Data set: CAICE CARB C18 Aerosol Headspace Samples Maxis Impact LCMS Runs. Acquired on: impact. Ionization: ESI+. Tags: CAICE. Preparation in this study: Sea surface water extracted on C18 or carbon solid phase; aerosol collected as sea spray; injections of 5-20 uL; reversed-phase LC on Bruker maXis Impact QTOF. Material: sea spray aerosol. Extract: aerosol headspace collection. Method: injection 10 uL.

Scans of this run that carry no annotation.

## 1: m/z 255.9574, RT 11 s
m/z=83.9549; relInt=155
m/z=114.9475; relInt=365
m/z=116.9896; relInt=133
m/z=130.9631; relInt=144
m/z=131.9507; relInt=133
m/z=132.9565; relInt=999
m/z=133.9674; relInt=266
m/z=142.9518; relInt=661
m/z=150.9692; relInt=418
m/z=155.9803; relInt=130
m/z=158.9376; relInt=327
m/z=171.9646; relInt=133
m/z=173.9606; relInt=429
m/z=191.9685; relInt=346

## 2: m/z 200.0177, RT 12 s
m/z=98.9727; relInt=999
m/z=99.0958; relInt=113
m/z=116.9703; relInt=148
m/z=116.9866; relInt=154
m/z=126.9675; relInt=113
m/z=128.9608; relInt=104
m/z=133.9688; relInt=124
m/z=134.9585; relInt=198
m/z=135.0008; relInt=230
m/z=140.9618; relInt=106
m/z=142.9521; relInt=106
m/z=156.9789; relInt=124
m/z=157.9785; relInt=115
m/z=176.9798; relInt=122

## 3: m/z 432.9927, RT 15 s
m/z=104.9911; relInt=785
m/z=186.9960; relInt=999
m/z=187.9999; relInt=51
m/z=262.9854; relInt=35
m/z=268.9991; relInt=160
m/z=270.0022; relInt=40

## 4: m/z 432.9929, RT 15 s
m/z=90.0834; relInt=35
m/z=104.9628; relInt=30
m/z=104.9911; relInt=795
m/z=164.9249; relInt=89
m/z=180.9775; relInt=31
m/z=186.9959; relInt=999
m/z=187.9975; relInt=51
m/z=196.8737; relInt=31
m/z=238.9276; relInt=48
m/z=256.9436; relInt=30
m/z=262.9782; relInt=45
m/z=268.9983; relInt=209
m/z=306.8457; relInt=33
m/z=420.8618; relInt=31

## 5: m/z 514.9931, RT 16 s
m/z=104.9911; relInt=595
m/z=164.9249; relInt=84
m/z=186.9958; relInt=999
m/z=188.0000; relInt=57
m/z=268.9427; relInt=39
m/z=268.9985; relInt=376
m/z=270.0027; relInt=71
m/z=278.9605; relInt=39
m/z=284.9804; relInt=52
m/z=322.9100; relInt=53
m/z=340.9048; relInt=52
m/z=360.9254; relInt=51
m/z=420.8455; relInt=39
m/z=502.9002; relInt=40

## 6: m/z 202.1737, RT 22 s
m/z=96.1290; relInt=171
m/z=98.9752; relInt=347
m/z=100.1100; relInt=113
m/z=101.9188; relInt=128
m/z=102.0898; relInt=999
m/z=102.8847; relInt=131
m/z=114.9508; relInt=141
m/z=116.9853; relInt=121
m/z=119.0598; relInt=121
m/z=121.9627; relInt=118
m/z=123.1142; relInt=133
m/z=143.0519; relInt=128
m/z=146.1173; relInt=131
m/z=156.9727; relInt=136

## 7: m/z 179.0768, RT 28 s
m/z=98.9889; relInt=34
m/z=104.0493; relInt=72
m/z=119.0609; relInt=65
m/z=131.0597; relInt=299
m/z=132.0680; relInt=999
m/z=133.0740; relInt=197
m/z=147.0512; relInt=43
m/z=148.0609; relInt=31
m/z=161.0711; relInt=295
m/z=177.0631; relInt=42

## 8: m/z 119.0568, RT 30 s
m/z=47.9132; relInt=16
m/z=52.9366; relInt=16
m/z=54.9641; relInt=15
m/z=61.9496; relInt=14
m/z=66.0572; relInt=22
m/z=78.1021; relInt=16
m/z=92.0487; relInt=176
m/z=93.0536; relInt=15
m/z=100.0423; relInt=17
m/z=102.0315; relInt=17
m/z=106.9524; relInt=19
m/z=108.1424; relInt=22
m/z=110.9941; relInt=18
m/z=119.0599; relInt=999

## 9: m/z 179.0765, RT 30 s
m/z=50.0680; relInt=132
m/z=69.9633; relInt=139
m/z=98.9729; relInt=212
m/z=103.0523; relInt=151
m/z=118.0512; relInt=229
m/z=131.0612; relInt=344
m/z=132.0681; relInt=999
m/z=133.0737; relInt=502
m/z=140.9547; relInt=118
m/z=142.9639; relInt=134
m/z=150.0619; relInt=127
m/z=159.0977; relInt=120
m/z=161.0718; relInt=686
m/z=176.0275; relInt=118

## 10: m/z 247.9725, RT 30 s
m/z=119.0602; relInt=999
m/z=130.9262; relInt=70
m/z=132.9614; relInt=93
m/z=145.0152; relInt=125
m/z=148.9342; relInt=198
m/z=158.9287; relInt=105
m/z=166.9457; relInt=406
m/z=167.9456; relInt=72
m/z=168.9434; relInt=96
m/z=176.9420; relInt=138
m/z=184.9597; relInt=95
m/z=206.9664; relInt=72
m/z=208.9552; relInt=100
m/z=209.0149; relInt=70

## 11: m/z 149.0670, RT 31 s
m/z=104.0486; relInt=268
m/z=105.0490; relInt=44
m/z=119.0592; relInt=40
m/z=131.0603; relInt=999
m/z=132.0634; relInt=145

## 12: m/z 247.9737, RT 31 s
m/z=119.0599; relInt=999
m/z=132.9042; relInt=197
m/z=132.9684; relInt=127
m/z=146.9576; relInt=142
m/z=148.9340; relInt=272
m/z=149.9353; relInt=139
m/z=158.9295; relInt=287
m/z=166.9461; relInt=576
m/z=177.9578; relInt=120
m/z=184.9591; relInt=178
m/z=208.9569; relInt=347
m/z=210.9535; relInt=135
m/z=218.9484; relInt=255
m/z=231.1174; relInt=159

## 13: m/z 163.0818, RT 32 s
m/z=92.0458; relInt=100
m/z=93.0539; relInt=48
m/z=102.9555; relInt=35
m/z=103.0447; relInt=35
m/z=104.0482; relInt=42
m/z=107.0760; relInt=35
m/z=123.9673; relInt=37
m/z=128.0443; relInt=75
m/z=131.0608; relInt=177
m/z=132.0672; relInt=406
m/z=133.0786; relInt=75
m/z=145.0762; relInt=999
m/z=146.0816; relInt=139
m/z=161.0729; relInt=35

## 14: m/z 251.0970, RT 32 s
m/z=98.9779; relInt=137
m/z=100.9975; relInt=127
m/z=101.0175; relInt=129
m/z=114.9510; relInt=176
m/z=119.0600; relInt=999
m/z=120.0669; relInt=129
m/z=145.0785; relInt=160
m/z=168.9892; relInt=142
m/z=170.9258; relInt=163
m/z=184.9639; relInt=145
m/z=185.9338; relInt=140
m/z=189.0833; relInt=132
m/z=191.0331; relInt=137
m/z=200.9009; relInt=129

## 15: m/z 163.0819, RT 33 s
m/z=92.0478; relInt=70
m/z=102.9716; relInt=50
m/z=113.0845; relInt=51
m/z=119.0573; relInt=43
m/z=120.0793; relInt=43
m/z=120.9810; relInt=56
m/z=122.9985; relInt=62
m/z=131.0596; relInt=122
m/z=132.0674; relInt=574
m/z=133.0680; relInt=82
m/z=145.0751; relInt=999
m/z=146.0972; relInt=98
m/z=150.0206; relInt=59
m/z=163.0836; relInt=120

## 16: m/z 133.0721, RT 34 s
m/z=46.0606; relInt=25
m/z=55.9505; relInt=34
m/z=91.0581; relInt=34
m/z=92.0496; relInt=152
m/z=93.0494; relInt=48
m/z=96.0161; relInt=29
m/z=98.0061; relInt=31
m/z=110.1202; relInt=26
m/z=118.0499; relInt=60
m/z=119.0570; relInt=27
m/z=127.0798; relInt=24
m/z=128.8277; relInt=29
m/z=131.0586; relInt=44
m/z=133.0754; relInt=999

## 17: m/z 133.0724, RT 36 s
m/z=74.9740; relInt=11
m/z=91.9007; relInt=11
m/z=92.0482; relInt=172
m/z=99.0464; relInt=11
m/z=104.0469; relInt=12
m/z=106.0636; relInt=16
m/z=118.0520; relInt=139
m/z=119.1093; relInt=11
m/z=124.0958; relInt=12
m/z=127.8252; relInt=14
m/z=131.0603; relInt=29
m/z=133.0759; relInt=999

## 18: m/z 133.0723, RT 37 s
m/z=47.9738; relInt=24
m/z=55.0851; relInt=23
m/z=92.0489; relInt=194
m/z=93.0469; relInt=25
m/z=94.0522; relInt=32
m/z=95.0228; relInt=24
m/z=97.9175; relInt=24
m/z=104.0439; relInt=24
m/z=105.9491; relInt=28
m/z=118.0512; relInt=46
m/z=118.0661; relInt=35
m/z=126.1154; relInt=24
m/z=131.0809; relInt=30
m/z=133.0757; relInt=999

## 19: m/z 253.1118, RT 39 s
m/z=114.9479; relInt=157
m/z=131.0561; relInt=208
m/z=132.0673; relInt=722
m/z=132.9588; relInt=119
m/z=133.0749; relInt=999
m/z=142.9533; relInt=145
m/z=145.0732; relInt=180
m/z=161.0718; relInt=680
m/z=162.0685; relInt=184
m/z=167.0431; relInt=137
m/z=173.9580; relInt=272
m/z=182.0833; relInt=149
m/z=191.9730; relInt=204
m/z=235.1122; relInt=260

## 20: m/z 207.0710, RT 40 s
m/z=92.0474; relInt=171
m/z=119.9137; relInt=125
m/z=131.0607; relInt=602
m/z=132.0679; relInt=679
m/z=133.0744; relInt=207
m/z=143.0623; relInt=264
m/z=145.0754; relInt=999
m/z=146.0782; relInt=292
m/z=147.0555; relInt=165
m/z=161.0712; relInt=665
m/z=163.0157; relInt=181
m/z=171.0569; relInt=189
m/z=171.0918; relInt=131
m/z=189.0774; relInt=153

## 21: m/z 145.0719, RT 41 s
m/z=69.9552; relInt=505
m/z=92.0457; relInt=999
m/z=104.0439; relInt=451
m/z=104.0641; relInt=462
m/z=106.0085; relInt=494
m/z=117.0456; relInt=548
m/z=118.0546; relInt=537
m/z=119.0607; relInt=408
m/z=120.0617; relInt=473
m/z=127.9735; relInt=365
m/z=143.0577; relInt=430
m/z=143.0805; relInt=548

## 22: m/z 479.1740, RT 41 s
m/z=87.9463; relInt=97
m/z=98.0632; relInt=97
m/z=126.0525; relInt=187
m/z=138.0555; relInt=999
m/z=139.0587; relInt=255
m/z=144.0642; relInt=294
m/z=168.0648; relInt=374
m/z=186.0755; relInt=296
m/z=204.0875; relInt=164
m/z=205.0968; relInt=107
m/z=230.1056; relInt=117
m/z=285.9694; relInt=113
m/z=288.9092; relInt=99
m/z=401.8464; relInt=103

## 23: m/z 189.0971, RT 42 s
m/z=104.0500; relInt=85
m/z=131.0605; relInt=999
m/z=132.0651; relInt=127
m/z=145.0756; relInt=380
m/z=146.0795; relInt=48
m/z=173.0715; relInt=741
m/z=174.0713; relInt=57

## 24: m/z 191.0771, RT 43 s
m/z=104.0478; relInt=59
m/z=131.0606; relInt=999
m/z=132.0655; relInt=157
m/z=145.0764; relInt=439
m/z=146.0790; relInt=35
m/z=173.0715; relInt=454
m/z=174.0753; relInt=49

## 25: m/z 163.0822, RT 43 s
m/z=92.0471; relInt=47
m/z=119.0601; relInt=104
m/z=145.0758; relInt=999
m/z=146.0795; relInt=122

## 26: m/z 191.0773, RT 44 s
m/z=104.0480; relInt=65
m/z=131.0604; relInt=999
m/z=132.0650; relInt=141
m/z=145.0765; relInt=401
m/z=146.0788; relInt=40
m/z=173.0716; relInt=432
m/z=174.0737; relInt=48

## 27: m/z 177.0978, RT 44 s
m/z=104.0477; relInt=52
m/z=119.0600; relInt=65
m/z=131.0596; relInt=282
m/z=132.0670; relInt=144
m/z=145.0751; relInt=102
m/z=158.0846; relInt=55
m/z=159.0918; relInt=999
m/z=160.0956; relInt=105

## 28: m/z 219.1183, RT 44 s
m/z=98.9738; relInt=92
m/z=119.0593; relInt=77
m/z=131.0578; relInt=174
m/z=132.0660; relInt=92
m/z=133.0739; relInt=51
m/z=157.0758; relInt=31
m/z=159.0916; relInt=999
m/z=160.0951; relInt=83
m/z=170.0853; relInt=43
m/z=176.1177; relInt=42
m/z=185.1103; relInt=68
m/z=202.0983; relInt=355
m/z=203.1093; relInt=45

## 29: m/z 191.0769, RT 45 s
m/z=104.0486; relInt=52
m/z=118.0651; relInt=33
m/z=119.0591; relInt=33
m/z=131.0601; relInt=999
m/z=132.0654; relInt=144
m/z=145.0759; relInt=359
m/z=146.0790; relInt=36
m/z=173.0720; relInt=356
m/z=174.0737; relInt=44

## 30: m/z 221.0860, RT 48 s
m/z=119.0570; relInt=72
m/z=131.0588; relInt=249
m/z=132.0667; relInt=245
m/z=133.0739; relInt=95
m/z=133.9149; relInt=57
m/z=145.0772; relInt=90
m/z=147.0879; relInt=55
m/z=159.0937; relInt=70
m/z=160.0902; relInt=90
m/z=174.8900; relInt=59
m/z=175.0871; relInt=999
m/z=176.0900; relInt=178
m/z=185.1006; relInt=84
m/z=202.0970; relInt=66

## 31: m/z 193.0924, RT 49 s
m/z=104.0478; relInt=158
m/z=131.0600; relInt=999
m/z=132.0632; relInt=105
m/z=132.9583; relInt=32

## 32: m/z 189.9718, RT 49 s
m/z=92.0499; relInt=94
m/z=93.0578; relInt=62
m/z=98.9729; relInt=73
m/z=128.0321; relInt=64
m/z=131.0611; relInt=999
m/z=132.0692; relInt=105
m/z=132.9526; relInt=98
m/z=142.9567; relInt=87
m/z=145.0749; relInt=140
m/z=146.0814; relInt=78
m/z=149.9592; relInt=73
m/z=171.0974; relInt=62
m/z=173.1092; relInt=68
m/z=176.0120; relInt=84

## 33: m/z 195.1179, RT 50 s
m/z=98.9720; relInt=58
m/z=104.0460; relInt=140
m/z=105.9246; relInt=74
m/z=111.9833; relInt=66
m/z=114.9595; relInt=85
m/z=131.0594; relInt=999
m/z=132.0612; relInt=211
m/z=132.9554; relInt=103
m/z=136.9698; relInt=58
m/z=146.0694; relInt=58
m/z=150.9657; relInt=70
m/z=151.9706; relInt=61
m/z=155.9709; relInt=182
m/z=159.9442; relInt=61

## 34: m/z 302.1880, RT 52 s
m/z=95.0859; relInt=56
m/z=98.9731; relInt=61
m/z=102.0893; relInt=999
m/z=103.0939; relInt=64
m/z=106.0740; relInt=58
m/z=123.1178; relInt=492
m/z=124.1224; relInt=88
m/z=128.1075; relInt=90
m/z=144.0646; relInt=63
m/z=145.0736; relInt=62
m/z=158.9623; relInt=65
m/z=174.0464; relInt=60
m/z=200.8951; relInt=71
m/z=217.9628; relInt=57

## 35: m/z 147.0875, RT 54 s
m/z=46.0619; relInt=38
m/z=98.8723; relInt=33
m/z=104.0520; relInt=49
m/z=110.9921; relInt=40
m/z=118.0460; relInt=33
m/z=119.0582; relInt=181
m/z=131.0598; relInt=586
m/z=131.9110; relInt=38
m/z=132.0674; relInt=999
m/z=133.0701; relInt=191
m/z=133.0955; relInt=39
m/z=140.8745; relInt=31

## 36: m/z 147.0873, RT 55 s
m/z=72.8828; relInt=87
m/z=103.0402; relInt=85
m/z=104.0459; relInt=87
m/z=105.0504; relInt=127
m/z=109.9074; relInt=118
m/z=117.9250; relInt=107
m/z=119.0583; relInt=306
m/z=120.0596; relInt=71
m/z=130.9489; relInt=74
m/z=131.0619; relInt=183
m/z=131.8905; relInt=56
m/z=132.0678; relInt=999
m/z=133.0664; relInt=118
m/z=147.0896; relInt=613

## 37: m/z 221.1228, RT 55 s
m/z=98.9710; relInt=329
m/z=131.0606; relInt=680
m/z=132.0677; relInt=999
m/z=133.0748; relInt=680
m/z=145.0771; relInt=366
m/z=156.0688; relInt=210
m/z=161.0688; relInt=473
m/z=169.0755; relInt=244
m/z=175.0857; relInt=200
m/z=183.0949; relInt=253
m/z=185.1077; relInt=397
m/z=186.1077; relInt=231
m/z=203.1160; relInt=514
m/z=204.1192; relInt=214

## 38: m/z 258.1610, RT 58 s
m/z=98.9743; relInt=999
m/z=114.9497; relInt=198
m/z=123.1170; relInt=221
m/z=125.0101; relInt=120
m/z=130.9330; relInt=122
m/z=132.9582; relInt=484
m/z=142.9530; relInt=194
m/z=150.9672; relInt=170
m/z=158.9939; relInt=137
m/z=173.9620; relInt=250
m/z=177.0069; relInt=175
m/z=191.9789; relInt=149
m/z=218.9474; relInt=137
m/z=236.9460; relInt=126

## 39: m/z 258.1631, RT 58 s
m/z=95.0791; relInt=94
m/z=98.9739; relInt=999
m/z=101.0214; relInt=103
m/z=114.9470; relInt=152
m/z=123.1157; relInt=123
m/z=127.9961; relInt=96
m/z=131.9486; relInt=133
m/z=132.9566; relInt=559
m/z=133.9585; relInt=104
m/z=136.9604; relInt=114
m/z=142.9545; relInt=250
m/z=158.9993; relInt=242
m/z=173.9582; relInt=147
m/z=196.9769; relInt=96

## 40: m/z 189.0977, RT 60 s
m/z=104.0484; relInt=68
m/z=119.0601; relInt=87
m/z=131.0603; relInt=999
m/z=132.0677; relInt=457
m/z=133.0727; relInt=31
m/z=145.0763; relInt=380
m/z=146.0812; relInt=75
m/z=156.0681; relInt=44
m/z=171.0924; relInt=46

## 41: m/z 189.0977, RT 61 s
m/z=104.0486; relInt=84
m/z=119.0588; relInt=118
m/z=131.0603; relInt=999
m/z=132.0677; relInt=538
m/z=133.0713; relInt=42
m/z=145.0760; relInt=439
m/z=146.0832; relInt=73
m/z=156.0680; relInt=76
m/z=169.0772; relInt=31
m/z=171.0926; relInt=65
m/z=173.1084; relInt=31

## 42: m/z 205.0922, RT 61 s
m/z=131.0605; relInt=184
m/z=132.0672; relInt=239
m/z=133.0735; relInt=35
m/z=159.0918; relInt=999
m/z=160.0943; relInt=122
m/z=187.0880; relInt=446
m/z=188.0899; relInt=92
m/z=205.0951; relInt=41

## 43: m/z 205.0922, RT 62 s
m/z=118.0518; relInt=38
m/z=131.0596; relInt=226
m/z=132.0677; relInt=329
m/z=133.0729; relInt=50
m/z=145.0755; relInt=36
m/z=159.0919; relInt=999
m/z=160.0944; relInt=110
m/z=187.0874; relInt=330
m/z=188.0918; relInt=40

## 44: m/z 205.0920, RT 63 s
m/z=119.0600; relInt=61
m/z=131.0595; relInt=198
m/z=132.0680; relInt=323
m/z=133.0753; relInt=52
m/z=145.0750; relInt=37
m/z=158.0830; relInt=43
m/z=159.0922; relInt=999
m/z=160.0954; relInt=127
m/z=187.0870; relInt=421
m/z=188.0922; relInt=59

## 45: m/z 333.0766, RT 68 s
m/z=92.9178; relInt=150
m/z=110.9859; relInt=185
m/z=123.0115; relInt=223
m/z=124.0116; relInt=138
m/z=137.9887; relInt=126
m/z=141.0203; relInt=584
m/z=161.0488; relInt=346
m/z=167.0004; relInt=482
m/z=172.9806; relInt=135
m/z=179.0618; relInt=211
m/z=185.0138; relInt=999
m/z=186.9995; relInt=140
m/z=203.0233; relInt=410
m/z=261.0443; relInt=150

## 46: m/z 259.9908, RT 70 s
m/z=98.9749; relInt=999
m/z=99.9808; relInt=126
m/z=113.9999; relInt=122
m/z=116.9843; relInt=156
m/z=117.9532; relInt=149
m/z=133.9655; relInt=126
m/z=142.9617; relInt=133
m/z=155.0132; relInt=133
m/z=159.0001; relInt=177
m/z=171.0064; relInt=122
m/z=190.0120; relInt=140
m/z=198.9893; relInt=211
m/z=219.0093; relInt=142
m/z=225.1494; relInt=126

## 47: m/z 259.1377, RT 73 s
m/z=98.9744; relInt=999
m/z=112.0022; relInt=144
m/z=118.9227; relInt=144
m/z=118.9770; relInt=144
m/z=127.0709; relInt=149
m/z=132.9593; relInt=314
m/z=143.0592; relInt=146
m/z=151.9606; relInt=146
m/z=154.0714; relInt=146
m/z=175.0284; relInt=144
m/z=177.0054; relInt=189
m/z=185.9713; relInt=160
m/z=201.0785; relInt=144
m/z=207.1268; relInt=168

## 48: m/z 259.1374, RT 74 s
m/z=98.9730; relInt=999
m/z=111.8907; relInt=116
m/z=112.1075; relInt=120
m/z=133.9586; relInt=139
m/z=145.0043; relInt=116
m/z=150.9696; relInt=130
m/z=155.9580; relInt=123
m/z=157.9836; relInt=135
m/z=158.9890; relInt=137
m/z=195.0615; relInt=142
m/z=196.0125; relInt=116
m/z=212.9802; relInt=120
m/z=241.1314; relInt=165
m/z=245.1117; relInt=123

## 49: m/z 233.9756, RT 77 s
m/z=74.0623; relInt=139
m/z=98.9759; relInt=236
m/z=104.0663; relInt=120
m/z=114.9468; relInt=145
m/z=131.0598; relInt=507
m/z=132.9564; relInt=453
m/z=132.9822; relInt=134
m/z=146.0827; relInt=118
m/z=157.0792; relInt=141
m/z=171.0611; relInt=128
m/z=189.1029; relInt=999
m/z=190.1044; relInt=155
m/z=191.9671; relInt=225
m/z=199.0832; relInt=134

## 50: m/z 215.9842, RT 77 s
m/z=89.9363; relInt=80
m/z=98.9759; relInt=236
m/z=111.9835; relInt=73
m/z=115.9553; relInt=76
m/z=116.9265; relInt=117
m/z=116.9802; relInt=79
m/z=132.9583; relInt=999
m/z=133.9611; relInt=135
m/z=142.9539; relInt=420
m/z=146.0839; relInt=96
m/z=149.9625; relInt=204
m/z=150.9673; relInt=167
m/z=158.9675; relInt=72
m/z=173.9609; relInt=266

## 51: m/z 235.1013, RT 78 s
m/z=98.9738; relInt=294
m/z=131.0598; relInt=285
m/z=132.0661; relInt=318
m/z=132.9599; relInt=422
m/z=142.9513; relInt=301
m/z=145.0689; relInt=189
m/z=157.0739; relInt=250
m/z=158.0817; relInt=327
m/z=171.0939; relInt=259
m/z=189.1013; relInt=999
m/z=190.1083; relInt=330
m/z=199.0860; relInt=327
m/z=217.0997; relInt=196
m/z=235.1053; relInt=219

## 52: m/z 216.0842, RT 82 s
m/z=98.9728; relInt=262
m/z=100.9415; relInt=139
m/z=111.9827; relInt=122
m/z=114.9461; relInt=337
m/z=115.9545; relInt=140
m/z=116.9882; relInt=160
m/z=131.0294; relInt=96
m/z=131.9473; relInt=192
m/z=132.9294; relInt=99
m/z=132.9572; relInt=999
m/z=142.9538; relInt=248
m/z=150.9680; relInt=143
m/z=155.9736; relInt=155
m/z=173.9606; relInt=155

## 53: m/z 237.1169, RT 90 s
m/z=98.9739; relInt=304
m/z=101.0564; relInt=49
m/z=104.0466; relInt=211
m/z=104.0662; relInt=55
m/z=116.9639; relInt=50
m/z=131.0602; relInt=999
m/z=132.0618; relInt=92
m/z=134.9917; relInt=50
m/z=145.0748; relInt=85
m/z=157.0676; relInt=50
m/z=159.0226; relInt=48
m/z=175.0820; relInt=84
m/z=177.0081; relInt=63
m/z=221.1363; relInt=57

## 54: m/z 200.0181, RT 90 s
m/z=98.9585; relInt=164
m/z=98.9744; relInt=999
m/z=116.9755; relInt=182
m/z=128.0434; relInt=114
m/z=134.9562; relInt=179
m/z=136.9651; relInt=121
m/z=138.9505; relInt=124
m/z=140.0003; relInt=116
m/z=144.9593; relInt=116
m/z=152.9651; relInt=131
m/z=157.9757; relInt=108
m/z=176.9763; relInt=177
m/z=177.9857; relInt=161
m/z=182.9303; relInt=119

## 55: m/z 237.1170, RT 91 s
m/z=68.9475; relInt=70
m/z=98.9751; relInt=151
m/z=104.0480; relInt=114
m/z=131.0596; relInt=999
m/z=132.0665; relInt=135
m/z=132.9752; relInt=68
m/z=133.0761; relInt=62
m/z=134.9385; relInt=72
m/z=147.0251; relInt=73
m/z=169.9781; relInt=62
m/z=174.9845; relInt=61
m/z=175.9565; relInt=68
m/z=177.0024; relInt=75
m/z=189.1018; relInt=63

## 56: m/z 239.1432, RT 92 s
m/z=77.0249; relInt=130
m/z=98.9732; relInt=685
m/z=104.0476; relInt=173
m/z=131.0575; relInt=999
m/z=132.0590; relInt=133
m/z=132.0735; relInt=144
m/z=138.1147; relInt=130
m/z=138.9738; relInt=130
m/z=140.0025; relInt=125
m/z=154.9438; relInt=133
m/z=177.0026; relInt=184
m/z=198.9878; relInt=232
m/z=200.9796; relInt=133
m/z=222.9852; relInt=146

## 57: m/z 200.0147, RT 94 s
m/z=96.9361; relInt=119
m/z=98.9733; relInt=999
m/z=102.0856; relInt=138
m/z=116.9799; relInt=185
m/z=126.9657; relInt=178
m/z=132.0720; relInt=143
m/z=134.9591; relInt=197
m/z=135.0148; relInt=138
m/z=140.0026; relInt=114
m/z=140.9477; relInt=114
m/z=145.0787; relInt=126
m/z=158.1485; relInt=107
m/z=184.0940; relInt=126
m/z=198.1845; relInt=128

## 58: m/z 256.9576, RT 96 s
m/z=98.9729; relInt=747
m/z=114.9474; relInt=245
m/z=115.0107; relInt=149
m/z=130.9604; relInt=149
m/z=132.9583; relInt=999
m/z=133.0888; relInt=156
m/z=142.9519; relInt=615
m/z=149.9582; relInt=214
m/z=150.9685; relInt=257
m/z=155.9774; relInt=178
m/z=158.9986; relInt=216
m/z=173.9601; relInt=495
m/z=191.9761; relInt=135
m/z=194.9809; relInt=135

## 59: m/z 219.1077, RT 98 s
m/z=98.9736; relInt=212
m/z=119.0597; relInt=272
m/z=133.9608; relInt=39
m/z=134.9616; relInt=37
m/z=143.9525; relInt=37
m/z=145.0751; relInt=74
m/z=157.9560; relInt=47
m/z=159.0913; relInt=999
m/z=160.0951; relInt=184
m/z=163.0703; relInt=36
m/z=173.1101; relInt=94
m/z=201.1028; relInt=503
m/z=204.1042; relInt=39
m/z=219.1109; relInt=74

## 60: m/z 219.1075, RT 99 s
m/z=98.9739; relInt=60
m/z=119.0595; relInt=79
m/z=158.0828; relInt=39
m/z=159.0919; relInt=999
m/z=160.0947; relInt=111
m/z=173.1059; relInt=52
m/z=201.1035; relInt=289
m/z=202.1059; relInt=52
